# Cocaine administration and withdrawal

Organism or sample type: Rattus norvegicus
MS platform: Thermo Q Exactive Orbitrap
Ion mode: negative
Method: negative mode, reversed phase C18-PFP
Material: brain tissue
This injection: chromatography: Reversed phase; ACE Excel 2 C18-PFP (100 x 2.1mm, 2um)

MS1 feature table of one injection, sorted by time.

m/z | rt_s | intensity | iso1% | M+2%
986.5 | 374 | 1.1e4 | 59 | -
976.4 | 374 | 1.1e4 | - | -
731.2 | 374 | 1.0e4 | - | -
990.0 | 374 | 9.3e3 | - | -
954.5 | 374 | 8.8e3 | - | -
866.3 | 374 | 7.5e3 | - | -
563.5 | 374 | 5.9e3 | - | -
777.7 | 374 | 5.5e3 | - | -
979.1 | 374 | 3.1e4 | 76 | -
915.4 | 374 | 1.7e4 | - | -
969.2 | 374 | 1.2e4 | - | -
934.1 | 374 | 1.2e4 | - | -
869.3 | 374 | 1.2e4 | - | -
823.6 | 374 | 1.2e4 | - | -
963.6 | 374 | 1.0e4 | - | -
893.8 | 374 | 9.7e3 | - | -
980.9 | 374 | 9.4e3 | - | -
993.1 | 374 | 9.3e3 | - | -
985.6 | 374 | 9.3e3 | - | -
829.8 | 374 | 8.7e3 | - | -
882.8 | 374 | 8.6e3 | - | -
994.7 | 374 | 8.2e3 | - | -
714.6 | 374 | 7.6e3 | - | -
287.3 | 374 | 7.4e3 | - | -
423.1 | 374 | 5.6e3 | - | -
953.2 | 374 | 5.5e3 | - | -
978.5 | 375 | 2.7e4 | - | -
940.8 | 375 | 2.1e4 | - | -
339.4 | 375 | 1.3e4 | - | -
770.7 | 375 | 1.3e4 | 73 | -
958.9 | 375 | 1.3e4 | - | -
942.6 | 375 | 1.2e4 | - | -
792.7 | 375 | 1.1e4 | - | -
967.1 | 375 | 1.1e4 | - | -
946.8 | 375 | 1.1e4 | - | -
825.9 | 375 | 8.6e3 | - | -
989.1 | 375 | 7.1e3 | - | -
982.2 | 375 | 1.5e4 | - | -
159.0 | 375 | 1.0e4 | - | -
937.5 | 375 | 1.0e4 | - | -
